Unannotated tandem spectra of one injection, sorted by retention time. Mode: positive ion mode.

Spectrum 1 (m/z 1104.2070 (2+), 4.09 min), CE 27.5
487.281 [84]
488.283 [13]
546.354 [100]
547.356 [22]
1021.215 [3]
1069.723 [10]
1070.722 [3]
1261.045 [3]

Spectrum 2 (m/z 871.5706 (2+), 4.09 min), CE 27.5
129.816 [3]
133.086 [28]
177.112 [4]
184.074 [8]
195.123 [3]
197.214 [3]
201.849 [3]
309.280 [9]
310.284 [5]
311.295 [100]
318.970 [4]
525.378 [6]
989.088 [6]
1043.226 [6]
1692.160 [6]

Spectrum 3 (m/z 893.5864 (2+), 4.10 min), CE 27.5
127.055 [4]
133.086 [33]
155.042 [5]
177.112 [11]
184.073 [11]
192.535 [6]
309.279 [18]
311.295 [100]
311.593 [8]
380.294 [7]
406.183 [7]
638.137 [10]
865.256 [7]
983.552 [8]
1377.222 [9]
1503.088 [9]
1616.603 [9]

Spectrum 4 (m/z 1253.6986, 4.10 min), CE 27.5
86.903 [8]
91.952 [24]
104.107 [100]
116.913 [10]
116.923 [9]
124.071 [13]
146.982 [12]
210.850 [10]
487.279 [65]
546.355 [56]

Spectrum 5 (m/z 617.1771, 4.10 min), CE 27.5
66.978 [10]
91.951 [29]
168.821 [8]
198.778 [8]
288.972 [9]
295.333 [8]
426.312 [10]
558.174 [21]
617.181 [100]

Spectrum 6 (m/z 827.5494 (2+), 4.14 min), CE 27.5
123.428 [3]
133.086 [33]
175.095 [4]
175.588 [4]
177.112 [9]
184.074 [6]
188.364 [4]
283.176 [5]
309.279 [28]
310.284 [5]
311.295 [100]
312.298 [27]
423.730 [6]
952.242 [7]
988.764 [7]

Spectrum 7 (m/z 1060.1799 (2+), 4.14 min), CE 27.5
146.980 [8]
150.259 [9]
168.626 [10]
309.281 [19]
455.848 [15]
459.644 [13]
487.282 [100]
488.286 [20]
516.712 [14]
546.352 [71]
547.356 [22]
671.971 [14]
1194.259 [16]
1246.906 [15]
1372.467 [19]
1912.326 [18]

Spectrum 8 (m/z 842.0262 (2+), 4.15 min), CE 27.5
115.856 [42]
118.070 [44]
133.086 [100]
137.594 [40]
182.541 [54]
184.074 [62]
218.503 [55]
309.280 [71]
311.296 [63]
497.453 [63]
984.910 [73]
1275.963 [80]

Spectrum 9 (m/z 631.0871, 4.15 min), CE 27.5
57.995 [19]
91.955 [45]
104.107 [100]
184.866 [21]
308.296 [23]
487.281 [72]
487.409 [28]
546.352 [66]

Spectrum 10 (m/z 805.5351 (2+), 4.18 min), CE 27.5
113.041 [4]
113.422 [5]
133.086 [31]
155.070 [7]
184.074 [7]
309.282 [15]
311.295 [100]
321.513 [8]
545.123 [9]
954.468 [10]
1050.077 [11]

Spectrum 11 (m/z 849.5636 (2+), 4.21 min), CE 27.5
119.194 [12]
133.086 [76]
205.000 [18]
224.125 [17]
263.836 [17]
269.718 [17]
309.278 [34]
310.283 [24]
311.294 [100]
312.298 [43]
335.668 [23]
369.620 [25]
376.538 [27]
487.282 [38]
547.363 [22]
776.244 [27]
1027.841 [29]

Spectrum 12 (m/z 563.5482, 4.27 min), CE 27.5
91.952 [68]
104.108 [100]
268.859 [23]
381.352 [19]
521.879 [21]

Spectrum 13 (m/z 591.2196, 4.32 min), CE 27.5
91.950 [100]
117.032 [56]
135.114 [40]
216.838 [42]
309.280 [91]
394.126 [41]
417.359 [42]

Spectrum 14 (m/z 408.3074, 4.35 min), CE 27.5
63.377 [40]
65.675 [40]
71.199 [39]
91.949 [100]
91.955 [88]

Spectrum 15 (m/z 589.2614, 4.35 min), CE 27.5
91.954 [53]
117.032 [100]
247.045 [24]
271.291 [26]
297.153 [23]
381.749 [27]
431.259 [40]
589.263 [37]

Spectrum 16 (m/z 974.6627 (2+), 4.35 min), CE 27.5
136.326 [13]
144.780 [15]
148.338 [13]
226.833 [16]
230.553 [18]
234.518 [17]
279.729 [18]
309.280 [100]
310.283 [33]
323.260 [59]
403.477 [18]
524.811 [21]
984.761 [30]
1535.515 [26]

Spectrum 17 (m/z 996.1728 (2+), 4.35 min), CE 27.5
309.281 [100]
316.027 [26]
482.269 [28]
1074.971 [30]
1079.300 [35]
1153.889 [35]
1155.981 [32]
1259.403 [31]

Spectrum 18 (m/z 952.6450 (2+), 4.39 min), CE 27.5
133.086 [34]
177.112 [21]
190.623 [12]
195.870 [11]
309.279 [100]
1254.179 [22]

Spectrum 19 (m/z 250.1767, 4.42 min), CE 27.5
51.894 [1]
68.929 [1]
144.105 [1]
250.178 [100]

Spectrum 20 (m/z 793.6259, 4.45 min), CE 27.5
81.019 [77]
85.930 [24]
87.975 [24]
89.060 [90]
91.952 [83]
133.087 [32]
221.177 [32]
250.179 [100]
325.103 [21]
362.299 [31]
484.967 [23]
720.096 [29]

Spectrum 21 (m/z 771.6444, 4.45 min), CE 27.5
89.060 [80]
91.949 [100]
91.955 [59]
133.087 [44]
194.958 [32]
334.191 [36]
365.290 [38]

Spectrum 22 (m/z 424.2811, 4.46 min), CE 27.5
58.065 [100]
91.952 [24]
123.117 [26]

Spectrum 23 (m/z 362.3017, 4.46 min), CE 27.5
57.825 [2]
91.953 [8]
124.230 [2]
124.506 [2]
134.433 [2]
146.232 [2]
158.987 [2]
276.424 [2]
362.304 [100]

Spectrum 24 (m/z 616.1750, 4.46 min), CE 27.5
91.953 [21]
160.796 [10]
251.061 [12]
376.875 [11]
557.165 [25]
575.251 [18]
584.002 [11]
616.178 [100]

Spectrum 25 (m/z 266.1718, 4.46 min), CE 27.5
91.948 [3]
91.953 [4]
92.102 [2]
220.168 [7]
266.173 [100]

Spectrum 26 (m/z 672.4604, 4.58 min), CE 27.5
50.943 [6]
87.121 [8]
91.114 [8]
91.950 [27]
103.111 [8]
122.076 [11]
143.156 [9]
219.175 [56]
313.275 [100]
451.245 [9]
634.536 [10]

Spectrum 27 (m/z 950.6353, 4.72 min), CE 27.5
87.044 [3]
89.060 [11]
91.948 [6]
91.955 [6]
133.086 [3]
203.108 [4]
259.170 [100]
309.282 [4]
415.177 [3]

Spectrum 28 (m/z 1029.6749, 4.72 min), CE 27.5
86.097 [6]
89.060 [3]
184.074 [100]

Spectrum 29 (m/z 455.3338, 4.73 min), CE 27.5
50.592 [5]
82.513 [2]
91.949 [7]
123.663 [2]
132.574 [2]
136.200 [2]
136.633 [2]
215.583 [2]
293.528 [2]
316.990 [2]
455.336 [100]

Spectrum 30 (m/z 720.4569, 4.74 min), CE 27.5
51.027 [5]
91.949 [8]
91.954 [7]
184.074 [15]
219.175 [6]
339.291 [9]
380.691 [4]
441.238 [28]
450.797 [4]
459.250 [100]
473.278 [4]
498.968 [4]
502.290 [15]
653.036 [5]

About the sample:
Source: Mus musculus
Mass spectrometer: Thermo Q Exactive Orbitrap
Sample: treatment: vehicle; material: blood plasma; medium: control diet; chromatography: Reversed phase; Thermo Acclaim C30 (150 x 2.1mm,3um); diet: ctrl; sample source: Plasma
Study: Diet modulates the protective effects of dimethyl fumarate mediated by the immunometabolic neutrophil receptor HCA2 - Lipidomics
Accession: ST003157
